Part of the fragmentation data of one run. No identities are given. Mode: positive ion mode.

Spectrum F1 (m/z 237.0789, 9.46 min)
vs, >50% | 219.237 / 103.981
s, 20-50% | 179.092 / 177.068
m, 5-20% | 201.149 / 194.972 / 193.085 / 191.243 / 180.051 / 162.096 / 160.043 / 137.151 / 135.025 / 127.032 / 123.100 / 109.124 / 105.014 / 97.006
w, <5% | 171.202

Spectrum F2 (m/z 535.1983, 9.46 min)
vs, >50% | 371.162
s, 20-50% | 460.953 / 452.836 / 386.909 / 369.272 / 340.983 / 271.836 / 204.828 / 201.098 / 197.764 / 197.078 / 195.873 / 133.086 / 104.927

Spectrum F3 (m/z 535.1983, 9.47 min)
vs, >50% | 526.819
s, 20-50% | 527.459 / 517.450 / 475.082
m, 5-20% | 525.904 / 518.414 / 516.711 / 501.193 / 499.395 / 477.170 / 461.086 / 450.905 / 450.006 / 414.903 / 399.185 / 371.288 / 363.825 / 267.148
w, <5% | 498.592 / 476.052 / 446.454

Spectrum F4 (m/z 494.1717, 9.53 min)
vs, >50% | 476.387
s, 20-50% | 477.350 / 475.539 / 406.061
m, 5-20% | 485.744 / 464.269 / 459.213 / 458.462 / 452.034 / 434.190 / 433.206 / 417.217 / 410.755 / 408.953 / 404.016 / 389.245 / 358.283 / 325.191 / 309.282 / 295.352 / 254.072 / 180.072

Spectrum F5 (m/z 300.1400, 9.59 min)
vs, >50% | 283.190 / 282.289
s, 20-50% | 284.047 / 265.255 / 258.039 / 256.014 / 241.018 / 114.137
m, 5-20% | 264.233 / 252.006 / 240.290 / 215.100 / 193.999 / 136.950 / 128.122 / 119.146 / 110.148
w, <5% | 149.064

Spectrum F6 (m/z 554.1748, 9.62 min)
vs, >50% | 537.296
s, 20-50% | 536.291 / 468.924
m, 5-20% | 537.931 / 519.396 / 517.893 / 510.424 / 496.150 / 494.038 / 493.371 / 491.311 / 469.885 / 466.483 / 449.453 / 371.061 / 325.097 / 314.072 / 313.195 / 284.193
w, <5% | 504.793 / 503.445 / 417.923

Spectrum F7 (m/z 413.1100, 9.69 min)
vs, >50% | 328.834 / 301.141
m, 5-20% | 342.015 / 209.078 / 189.016 / 171.004
w, <5% | 361.025 / 343.015 / 324.986

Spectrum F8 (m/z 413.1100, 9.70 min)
vs, >50% | 395.314 / 301.143
s, 20-50% | 394.458 / 357.097 / 355.133 / 353.253 / 328.852
m, 5-20% | 397.124 / 396.438 / 371.237 / 367.440 / 352.368 / 343.001 / 340.313 / 326.800 / 325.170 / 285.200 / 283.099 / 255.250 / 253.051 / 223.108 / 191.145

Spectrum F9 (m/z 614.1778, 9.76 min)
vs, >50% | 597.396 / 371.034 / 355.078
s, 20-50% | 596.482 / 577.103 / 429.092 / 415.265 / 223.117
m, 5-20% | 595.237 / 579.548 / 578.915 / 577.846 / 556.163 / 530.022 / 529.231 / 445.155 / 389.198 / 374.996 / 357.042 / 281.134 / 209.030 / 206.959

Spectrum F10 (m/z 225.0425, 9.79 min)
vs, >50% | 209.029
m, 5-20% | 211.008 / 207.032 / 175.140 / 166.957 / 165.052 / 105.033
w, <5% | 147.045 / 125.070 / 124.088

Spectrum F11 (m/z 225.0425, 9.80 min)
vs, >50% | 208.944
s, 20-50% | 206.958
m, 5-20% | 211.058
w, <5% | 183.109 / 179.097 / 115.078

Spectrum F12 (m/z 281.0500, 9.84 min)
vs, >50% | 263.131
s, 20-50% | 245.152 / 207.011
m, 5-20% | 264.097 / 262.312 / 239.097 / 237.212 / 235.228 / 223.162 / 221.167 / 206.029 / 205.157 / 193.145 / 183.133 / 150.020 / 148.965 / 136.933 / 123.088
w, <5% | 265.063 / 151.007

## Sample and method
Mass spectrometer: LTQ Velos ETD
Study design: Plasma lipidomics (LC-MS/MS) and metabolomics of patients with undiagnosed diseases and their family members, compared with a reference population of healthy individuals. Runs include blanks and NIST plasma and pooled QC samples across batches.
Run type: blank
Method: LC-MS/MS lipidomics, positive mode
Project: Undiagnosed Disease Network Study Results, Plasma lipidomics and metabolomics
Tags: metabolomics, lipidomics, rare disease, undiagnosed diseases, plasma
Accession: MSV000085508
